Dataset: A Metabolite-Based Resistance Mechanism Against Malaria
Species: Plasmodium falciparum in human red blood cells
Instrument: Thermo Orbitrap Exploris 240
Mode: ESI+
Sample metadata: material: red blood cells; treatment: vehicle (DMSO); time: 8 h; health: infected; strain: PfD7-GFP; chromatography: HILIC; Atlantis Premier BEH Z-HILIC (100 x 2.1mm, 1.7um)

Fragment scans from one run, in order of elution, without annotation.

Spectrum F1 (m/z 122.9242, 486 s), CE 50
pk 56.7746 166, pk 63.5526 172, pk 76.0941 999,
pk 80.0496 445, pk 83.3288 173, pk 83.4049 187,
pk 91.1570 189, pk 96.3658 166

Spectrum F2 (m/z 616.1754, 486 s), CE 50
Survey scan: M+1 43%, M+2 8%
pk 67.9751 120, pk 143.1541 116, pk 319.8045 112,
pk 365.8720 117, pk 494.1133 115, pk 497.1417 592,
pk 498.1507 924, pk 557.1626 860, pk 616.1762 999

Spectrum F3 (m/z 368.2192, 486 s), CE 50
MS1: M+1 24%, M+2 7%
pk 50.4212 836, pk 63.8661 998, pk 91.9341 830,
pk 110.0705 999, pk 136.1195 895, pk 167.2249 908,
pk 181.3618 916

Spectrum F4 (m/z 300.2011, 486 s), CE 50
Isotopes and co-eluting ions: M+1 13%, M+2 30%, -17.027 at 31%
pk 74.5977 909, pk 103.0525 883, pk 124.9818 888,
pk 247.3172 999

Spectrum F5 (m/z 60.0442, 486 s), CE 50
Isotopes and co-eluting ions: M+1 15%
pk 42.0337 21, pk 43.0178 403, pk 44.3537 13,
pk 60.0443 999

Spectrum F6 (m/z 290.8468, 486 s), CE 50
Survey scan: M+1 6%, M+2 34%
pk 57.3967 845, pk 95.2290 844, pk 95.3099 999,
pk 124.3706 875, pk 141.3278 788, pk 257.6746 780

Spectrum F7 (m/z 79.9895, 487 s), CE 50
pk 41.9672 999, pk 66.3874 921

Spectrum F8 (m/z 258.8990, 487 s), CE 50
pk 83.2373 52, pk 85.4059 73, pk 102.0912 999,
pk 118.2847 56, pk 146.2355 82, pk 157.7481 58,
pk 200.8379 51

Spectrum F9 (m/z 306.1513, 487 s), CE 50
pk 50.8531 819, pk 65.7288 741, pk 85.8954 719,
pk 114.7569 765, pk 117.9365 799, pk 260.1440 999

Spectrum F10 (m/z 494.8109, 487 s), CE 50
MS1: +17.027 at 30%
pk 62.7586 845, pk 169.7694 946, pk 216.2303 890,
pk 227.9652 999, pk 318.0625 967

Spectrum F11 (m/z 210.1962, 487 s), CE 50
pk 55.8975 814, pk 105.4098 999, pk 159.0343 823

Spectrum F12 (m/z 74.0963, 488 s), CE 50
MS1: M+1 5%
pk 46.0650 99, pk 74.0963 999

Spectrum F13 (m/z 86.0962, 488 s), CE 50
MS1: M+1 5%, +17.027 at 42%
pk 44.0494 395, pk 86.0965 999

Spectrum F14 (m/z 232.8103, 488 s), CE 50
pk 115.5675 999, pk 125.1743 817, pk 137.3871 733,
pk 173.5229 709

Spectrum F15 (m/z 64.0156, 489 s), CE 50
pk 49.1997 999, pk 49.2960 936

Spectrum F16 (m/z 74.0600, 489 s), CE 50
pk 46.0650 999, pk 74.0600 78

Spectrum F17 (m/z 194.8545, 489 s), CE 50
pk 45.0334 999, pk 110.9391 221, pk 113.1035 198,
pk 135.0439 252, pk 183.0818 234

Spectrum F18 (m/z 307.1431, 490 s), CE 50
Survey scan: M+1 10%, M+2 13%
pk 64.9138 329, pk 185.0382 615, pk 187.0537 687,
pk 261.1383 999, pk 273.7191 417

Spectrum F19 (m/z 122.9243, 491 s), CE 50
pk 50.9692 257, pk 76.0943 999, pk 80.0496 788,
pk 84.9901 315, pk 92.0209 255

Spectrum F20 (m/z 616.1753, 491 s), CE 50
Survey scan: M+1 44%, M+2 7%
pk 96.0285 110, pk 483.1326 172, pk 497.1437 440,
pk 498.1510 999, pk 557.1616 841, pk 616.1778 912

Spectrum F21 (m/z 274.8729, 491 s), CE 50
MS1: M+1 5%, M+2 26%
pk 54.7819 619, pk 98.1650 716, pk 122.9247 999,
pk 128.1814 697, pk 132.0311 791, pk 137.1010 716

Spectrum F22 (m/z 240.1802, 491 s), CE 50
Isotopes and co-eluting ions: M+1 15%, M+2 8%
pk 135.8659 999, pk 153.0598 867, pk 163.1377 859,
pk 219.1334 832

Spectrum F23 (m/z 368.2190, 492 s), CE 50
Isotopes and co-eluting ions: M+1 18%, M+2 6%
pk 79.1740 795, pk 89.2011 747, pk 102.3069 891,
pk 110.0709 999, pk 137.6246 806, pk 171.4581 862,
pk 351.0256 899

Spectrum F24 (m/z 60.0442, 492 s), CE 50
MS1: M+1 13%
pk 41.0055 12, pk 42.0337 22, pk 43.0178 330,
pk 47.6375 13, pk 49.3527 11, pk 54.5157 12,
pk 60.0443 999

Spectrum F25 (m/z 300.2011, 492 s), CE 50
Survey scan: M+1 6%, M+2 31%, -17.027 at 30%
pk 60.8362 999, pk 66.1246 879, pk 95.2257 852,
pk 122.4450 881, pk 177.6325 833

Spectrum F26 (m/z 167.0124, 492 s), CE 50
pk 44.8032 629, pk 84.9595 999, pk 99.8279 738,
pk 104.6312 592, pk 156.7162 697

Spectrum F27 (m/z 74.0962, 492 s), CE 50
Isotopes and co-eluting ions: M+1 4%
pk 46.0650 109, pk 74.0963 999

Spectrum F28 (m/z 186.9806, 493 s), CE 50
pk 56.9011 47, pk 58.0802 41, pk 68.9426 43,
pk 70.0651 999, pk 76.9920 40, pk 118.9670 52,
pk 119.9750 100, pk 125.1092 41

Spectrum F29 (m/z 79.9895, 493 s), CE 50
pk 40.0525 818, pk 42.8001 814, pk 49.9060 864,
pk 62.8068 999, pk 76.7241 754, pk 77.4858 878

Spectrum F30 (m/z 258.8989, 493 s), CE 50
pk 56.7094 163, pk 84.5848 151, pk 102.0909 999,
pk 107.0884 161, pk 137.2349 169, pk 183.0430 176,
pk 230.3193 180

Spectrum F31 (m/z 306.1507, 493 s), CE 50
pk 59.1810 999, pk 67.4911 972, pk 67.9755 888,
pk 99.9952 966

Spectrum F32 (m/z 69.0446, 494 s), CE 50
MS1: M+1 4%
pk 54.1202 115, pk 61.2395 113, pk 69.0447 999

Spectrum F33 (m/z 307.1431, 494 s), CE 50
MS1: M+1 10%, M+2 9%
pk 57.0597 260, pk 142.8175 323, pk 152.0759 317,
pk 152.2006 256, pk 175.0306 397, pk 185.0385 331,
pk 187.0540 469, pk 259.1230 459, pk 261.1380 999

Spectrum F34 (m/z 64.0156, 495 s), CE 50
pk 53.6231 952, pk 58.4696 999

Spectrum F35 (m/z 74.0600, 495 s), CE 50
pk 46.0650 999, pk 74.0600 63

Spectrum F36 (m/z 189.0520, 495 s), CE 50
pk 45.7171 840, pk 53.0794 899, pk 93.6885 996,
pk 98.8035 942, pk 111.8272 999

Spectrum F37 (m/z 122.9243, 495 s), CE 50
pk 76.0942 999, pk 80.0495 711, pk 106.8476 319

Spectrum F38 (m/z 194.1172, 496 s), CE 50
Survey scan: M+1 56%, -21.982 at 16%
pk 58.0651 314, pk 107.0495 266, pk 135.0442 999,
pk 176.0709 91, pk 194.1170 644

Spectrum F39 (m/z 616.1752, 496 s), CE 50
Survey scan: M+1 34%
pk 482.1291 163, pk 497.1423 551, pk 498.1499 723,
pk 557.1621 935, pk 616.1744 999

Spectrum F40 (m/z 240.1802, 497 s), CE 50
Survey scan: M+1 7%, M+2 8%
pk 56.1437 939, pk 91.3661 950, pk 111.7639 862,
pk 116.5882 906, pk 156.0565 880, pk 165.8052 999

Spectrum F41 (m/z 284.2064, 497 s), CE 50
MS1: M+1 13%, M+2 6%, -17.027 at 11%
pk 51.9050 999, pk 57.9854 708, pk 168.8297 702,
pk 215.1923 769

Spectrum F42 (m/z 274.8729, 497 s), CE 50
pk 70.4104 858, pk 108.6962 875, pk 111.7319 878,
pk 113.1277 999, pk 148.3790 825, pk 240.8388 917

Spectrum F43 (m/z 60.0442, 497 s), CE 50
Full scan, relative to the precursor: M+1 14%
pk 42.0338 22, pk 43.0178 340, pk 60.0443 999

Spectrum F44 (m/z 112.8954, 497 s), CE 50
pk 42.0336 184, pk 44.0494 275, pk 70.0650 994,
pk 96.0807 999, pk 112.8958 319

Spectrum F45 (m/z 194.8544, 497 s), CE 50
pk 45.0335 999, pk 84.9200 242, pk 89.0597 380

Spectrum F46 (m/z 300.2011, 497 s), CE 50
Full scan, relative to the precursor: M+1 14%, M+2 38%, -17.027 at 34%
pk 89.0600 958, pk 113.8329 999, pk 130.7416 857,
pk 139.2418 946, pk 170.7221 954, pk 257.4066 826,
pk 286.7054 999, pk 297.7082 892

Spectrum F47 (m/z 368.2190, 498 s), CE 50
pk 51.6085 784, pk 51.6120 859, pk 54.5819 906,
pk 64.9220 846, pk 70.6077 867, pk 107.5680 850,
pk 129.3282 784, pk 138.0441 805, pk 158.5797 999,
pk 227.3370 887

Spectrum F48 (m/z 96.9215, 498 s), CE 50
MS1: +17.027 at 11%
pk 68.7549 888, pk 74.3623 999, pk 75.4620 869,
pk 80.0950 944

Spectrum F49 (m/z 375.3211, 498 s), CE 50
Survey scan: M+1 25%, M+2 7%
pk 53.0463 828, pk 63.0184 805, pk 98.8913 814,
pk 124.9663 999, pk 128.0979 778, pk 200.9894 784,
pk 253.8577 790, pk 258.7612 810, pk 331.2054 768,
pk 345.2928 826

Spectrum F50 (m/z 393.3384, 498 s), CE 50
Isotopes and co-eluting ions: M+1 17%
pk 61.4991 288, pk 209.9392 331, pk 322.2528 999

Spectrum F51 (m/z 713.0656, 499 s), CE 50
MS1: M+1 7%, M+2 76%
pk 78.1592 863, pk 120.4088 759, pk 127.0848 699,
pk 147.2788 709, pk 191.4478 719, pk 200.3965 785,
pk 320.9837 999, pk 333.7049 821, pk 502.6339 797

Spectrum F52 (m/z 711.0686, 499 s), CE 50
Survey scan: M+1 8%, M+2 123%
pk 103.3051 852, pk 103.3266 802, pk 112.9423 796,
pk 113.6459 848, pk 125.3615 902, pk 136.7840 841,
pk 213.8633 999, pk 320.0980 911

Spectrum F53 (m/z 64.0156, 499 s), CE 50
pk 48.6732 999

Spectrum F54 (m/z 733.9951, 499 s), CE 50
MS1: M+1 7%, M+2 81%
pk 101.8620 775, pk 181.9673 890, pk 211.0908 707,
pk 289.1183 770, pk 376.9247 856, pk 425.8496 832,
pk 534.7667 999

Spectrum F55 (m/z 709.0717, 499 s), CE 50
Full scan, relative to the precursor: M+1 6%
pk 77.6726 906, pk 85.0134 868, pk 110.8706 863,
pk 209.6185 999, pk 236.7242 865

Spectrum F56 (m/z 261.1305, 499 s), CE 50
pk 53.0485 181, pk 84.0446 351, pk 86.0964 999,
pk 132.1019 245

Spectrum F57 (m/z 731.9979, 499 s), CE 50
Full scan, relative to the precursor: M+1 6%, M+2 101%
pk 311.8412 999, pk 350.4081 942, pk 622.6906 980,
pk 637.9245 938

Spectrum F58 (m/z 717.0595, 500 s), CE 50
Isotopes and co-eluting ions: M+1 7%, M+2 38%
pk 113.0831 767, pk 142.9104 843, pk 163.1973 839,
pk 491.8528 999

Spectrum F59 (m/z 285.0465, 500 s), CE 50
pk 51.5690 944, pk 66.2253 753, pk 78.1629 774,
pk 83.0913 999, pk 85.8752 732, pk 115.6331 809,
pk 125.7652 786, pk 250.2194 818

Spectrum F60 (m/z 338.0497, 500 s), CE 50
pk 67.6623 897, pk 70.0690 814, pk 123.4427 999,
pk 134.1309 880, pk 154.3174 971, pk 237.0798 992

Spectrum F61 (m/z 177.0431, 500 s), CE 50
pk 60.2114 807, pk 72.2452 910, pk 133.6417 840,
pk 139.7650 999

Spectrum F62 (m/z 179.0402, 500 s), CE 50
pk 58.0347 778, pk 59.2759 808, pk 67.6192 999,
pk 73.7680 904, pk 97.6966 882, pk 127.5394 825,
pk 141.1543 809

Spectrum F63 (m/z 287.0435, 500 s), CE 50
pk 53.5800 800, pk 64.8493 717, pk 180.0810 999,
pk 191.9541 739

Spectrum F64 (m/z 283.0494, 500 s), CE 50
pk 69.4207 975, pk 74.9869 999, pk 94.0521 837,
pk 129.2628 909, pk 172.7353 887, pk 184.3469 950

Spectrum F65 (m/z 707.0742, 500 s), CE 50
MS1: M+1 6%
pk 93.2828 946, pk 171.4942 902, pk 222.5997 882,
pk 528.1438 999, pk 618.0196 953

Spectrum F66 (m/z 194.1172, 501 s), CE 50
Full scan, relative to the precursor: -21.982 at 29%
pk 58.0653 390, pk 71.9820 205, pk 107.0492 371,
pk 135.0437 999, pk 194.1176 485

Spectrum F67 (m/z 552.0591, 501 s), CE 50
pk 270.1823 999, pk 318.0470 974, pk 361.1964 919,
pk 416.8282 952

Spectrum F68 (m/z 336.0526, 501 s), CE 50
pk 67.6865 837, pk 72.3153 816, pk 73.9591 781,
pk 128.5874 960, pk 135.4206 999

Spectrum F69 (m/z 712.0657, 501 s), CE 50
pk 86.5968 999, pk 135.4833 894

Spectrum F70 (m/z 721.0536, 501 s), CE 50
pk 81.1339 959, pk 97.7758 999, pk 108.1916 840,
pk 108.4520 938, pk 110.8244 810, pk 150.1878 997

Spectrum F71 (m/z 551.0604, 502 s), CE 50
pk 282.7288 846, pk 473.3392 884, pk 500.3397 824,
pk 547.4306 999

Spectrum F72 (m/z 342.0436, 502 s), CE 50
pk 56.8136 763, pk 57.4237 999, pk 89.5612 751,
pk 92.1183 802, pk 139.7823 949, pk 148.5335 771,
pk 296.6940 859

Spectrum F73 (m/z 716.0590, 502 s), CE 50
pk 116.1511 861, pk 175.2081 896, pk 213.8235 915,
pk 508.2278 921, pk 516.8625 999

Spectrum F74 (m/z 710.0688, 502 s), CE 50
pk 92.8277 999, pk 128.8161 862, pk 166.5596 780,
pk 197.2050 941, pk 226.2374 978

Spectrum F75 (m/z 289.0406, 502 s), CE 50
pk 75.3223 874, pk 100.0320 999, pk 158.6655 919,
pk 188.5836 805

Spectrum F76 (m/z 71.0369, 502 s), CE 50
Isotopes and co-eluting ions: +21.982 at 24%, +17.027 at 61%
pk 44.6756 898, pk 45.3988 999, pk 50.3199 878,
pk 65.1423 848

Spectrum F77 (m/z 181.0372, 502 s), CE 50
pk 53.1824 771, pk 59.3513 910, pk 59.7624 725,
pk 89.3500 818, pk 156.4111 999

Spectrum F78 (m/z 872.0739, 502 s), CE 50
pk 98.2330 982, pk 100.2867 929, pk 463.1651 999

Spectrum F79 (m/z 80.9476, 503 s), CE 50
pk 54.9736 140, pk 60.2349 156, pk 80.9477 999

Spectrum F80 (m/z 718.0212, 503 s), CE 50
pk 93.8674 943, pk 95.3430 969, pk 193.6995 992,
pk 209.8922 999

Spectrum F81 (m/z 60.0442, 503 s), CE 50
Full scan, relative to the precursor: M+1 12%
pk 42.0337 16, pk 43.0178 353, pk 43.3547 13,
pk 60.0443 999

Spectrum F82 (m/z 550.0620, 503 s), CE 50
pk 67.0578 888, pk 91.5100 892, pk 107.9912 900,
pk 295.4229 999

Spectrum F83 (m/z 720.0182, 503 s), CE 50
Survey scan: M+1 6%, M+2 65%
pk 84.2267 901, pk 148.2349 999, pk 252.8618 954,
pk 376.4186 953, pk 442.1415 951

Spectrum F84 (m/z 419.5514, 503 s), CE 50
pk 53.4114 920, pk 60.3100 996, pk 69.7044 762,
pk 94.4911 940, pk 153.9052 846, pk 246.8470 999,
pk 255.7547 877

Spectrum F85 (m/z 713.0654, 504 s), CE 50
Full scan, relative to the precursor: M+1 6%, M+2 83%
pk 83.9106 907, pk 140.1782 999, pk 259.9031 835,
pk 378.9845 854

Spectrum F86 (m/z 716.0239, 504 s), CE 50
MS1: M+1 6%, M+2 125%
pk 93.9470 770, pk 98.0080 785, pk 132.9940 858,
pk 301.2792 809, pk 491.4668 999

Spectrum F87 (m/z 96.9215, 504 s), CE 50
pk 44.4101 769, pk 45.2997 843, pk 45.3025 862,
pk 51.1742 840, pk 58.8004 904, pk 87.8248 819,
pk 94.4794 999

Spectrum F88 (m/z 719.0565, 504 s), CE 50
pk 80.4920 861, pk 85.8493 982, pk 455.0593 999,
pk 528.3640 964

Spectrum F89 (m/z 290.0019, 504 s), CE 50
pk 50.2878 868, pk 70.6877 799, pk 75.7676 795,
pk 77.5802 832, pk 89.0625 868, pk 91.8440 870,
pk 135.5894 999, pk 183.4623 941, pk 263.4543 987

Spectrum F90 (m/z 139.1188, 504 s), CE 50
pk 69.0122 264, pk 80.9480 804, pk 92.1105 999,
pk 98.0962 493, pk 111.0918 651

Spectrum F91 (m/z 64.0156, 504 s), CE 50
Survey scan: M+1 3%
pk 52.6085 212, pk 52.6400 222, pk 60.0663 199,
pk 62.2399 200, pk 64.0156 999

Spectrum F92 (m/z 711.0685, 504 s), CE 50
pk 79.3839 946, pk 96.4728 969, pk 98.8342 999,
pk 201.6941 927, pk 214.5231 983

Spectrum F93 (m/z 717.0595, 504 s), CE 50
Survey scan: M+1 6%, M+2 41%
pk 187.9777 999, pk 233.2735 903, pk 663.5195 994,
pk 713.4181 883

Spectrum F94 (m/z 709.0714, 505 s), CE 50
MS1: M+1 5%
pk 105.6426 777, pk 128.3037 802, pk 134.6244 945,
pk 147.5376 869, pk 150.8015 757, pk 284.7081 915,
pk 360.5872 929, pk 429.7976 740, pk 528.6279 999

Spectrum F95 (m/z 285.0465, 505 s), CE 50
pk 59.9160 826, pk 61.1579 800, pk 65.7160 819,
pk 124.3093 977, pk 185.6405 999

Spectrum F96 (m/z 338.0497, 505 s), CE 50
pk 55.7678 760, pk 56.4611 800, pk 58.6077 841,
pk 63.2969 789, pk 88.2546 999, pk 96.9042 962,
pk 144.4686 830, pk 180.2219 864, pk 239.5173 997,
pk 321.3752 838

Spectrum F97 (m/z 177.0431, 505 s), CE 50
pk 44.3622 892, pk 48.6523 999, pk 77.9120 871,
pk 81.6100 887, pk 119.8178 893

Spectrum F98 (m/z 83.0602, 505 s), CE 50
pk 42.0338 999, pk 83.0603 155

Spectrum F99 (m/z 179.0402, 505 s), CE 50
pk 59.1320 846, pk 92.3223 849, pk 94.4553 999,
pk 94.4848 899, pk 164.7966 907

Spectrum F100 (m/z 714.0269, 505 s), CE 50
pk 126.0710 830, pk 133.2356 999, pk 191.4599 879,
pk 441.5635 838, pk 466.2047 941

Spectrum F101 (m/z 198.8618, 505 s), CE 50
pk 46.0449 96, pk 74.0965 353, pk 80.9478 999,
pk 82.9448 517, pk 86.9268 89, pk 164.0799 99

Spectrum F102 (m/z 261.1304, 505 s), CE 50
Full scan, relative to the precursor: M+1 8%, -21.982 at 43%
pk 56.9135 179, pk 84.0441 258, pk 86.0966 329,
pk 261.1310 999

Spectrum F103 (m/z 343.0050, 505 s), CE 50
pk 58.1105 824, pk 72.9080 999, pk 95.0143 892,
pk 97.5715 857, pk 105.2384 979, pk 116.1047 810,
pk 118.3411 841

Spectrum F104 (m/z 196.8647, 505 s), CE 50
pk 48.0328 52, pk 59.8339 50, pk 80.9477 999,
pk 172.5501 53

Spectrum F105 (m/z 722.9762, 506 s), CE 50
pk 80.9477 999, pk 86.8095 482, pk 95.4936 486,
pk 294.5192 496, pk 334.4092 494

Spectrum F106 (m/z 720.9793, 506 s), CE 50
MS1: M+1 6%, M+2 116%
pk 80.9478 963, pk 113.0888 929, pk 156.8968 978,
pk 274.8585 910, pk 548.8404 999

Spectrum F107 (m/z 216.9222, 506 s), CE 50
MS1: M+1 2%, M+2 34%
pk 80.9477 999, pk 90.9765 183

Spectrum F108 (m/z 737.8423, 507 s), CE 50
pk 97.6805 984, pk 225.2623 818, pk 473.5432 961,
pk 669.8362 999

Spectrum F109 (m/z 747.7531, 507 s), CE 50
pk 99.1189 732, pk 143.0778 760, pk 183.9037 709,
pk 476.3661 999, pk 719.6136 873

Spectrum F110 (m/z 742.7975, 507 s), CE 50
pk 80.9477 999, pk 106.6470 553, pk 118.3225 651,
pk 195.6325 564, pk 432.7202 633

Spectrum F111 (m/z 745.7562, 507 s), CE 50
pk 80.9482 999, pk 463.8324 938

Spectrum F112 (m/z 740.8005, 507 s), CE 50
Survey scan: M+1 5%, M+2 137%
pk 80.9479 999, pk 180.1713 563, pk 185.3398 537

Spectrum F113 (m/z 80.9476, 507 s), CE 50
pk 72.0123 8, pk 80.9477 999

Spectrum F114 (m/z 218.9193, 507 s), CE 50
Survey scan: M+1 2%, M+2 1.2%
pk 80.9480 33, pk 82.9448 999, pk 90.9765 212

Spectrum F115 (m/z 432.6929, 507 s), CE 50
pk 80.9478 999, pk 82.9448 479, pk 268.9269 50,
pk 307.5786 45

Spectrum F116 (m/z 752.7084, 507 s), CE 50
pk 80.9477 999, pk 82.9449 512, pk 206.8948 240,
pk 256.8216 401, pk 313.9069 232, pk 615.5484 279

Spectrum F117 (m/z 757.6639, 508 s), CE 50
pk 104.0349 905, pk 140.8474 888, pk 154.0197 882,
pk 292.8176 999, pk 357.2404 917, pk 623.6258 954

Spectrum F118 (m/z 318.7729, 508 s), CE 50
pk 59.4967 184, pk 75.7915 212, pk 80.6279 206,
pk 80.9479 501, pk 82.9447 999, pk 219.1375 227,
pk 228.4234 289
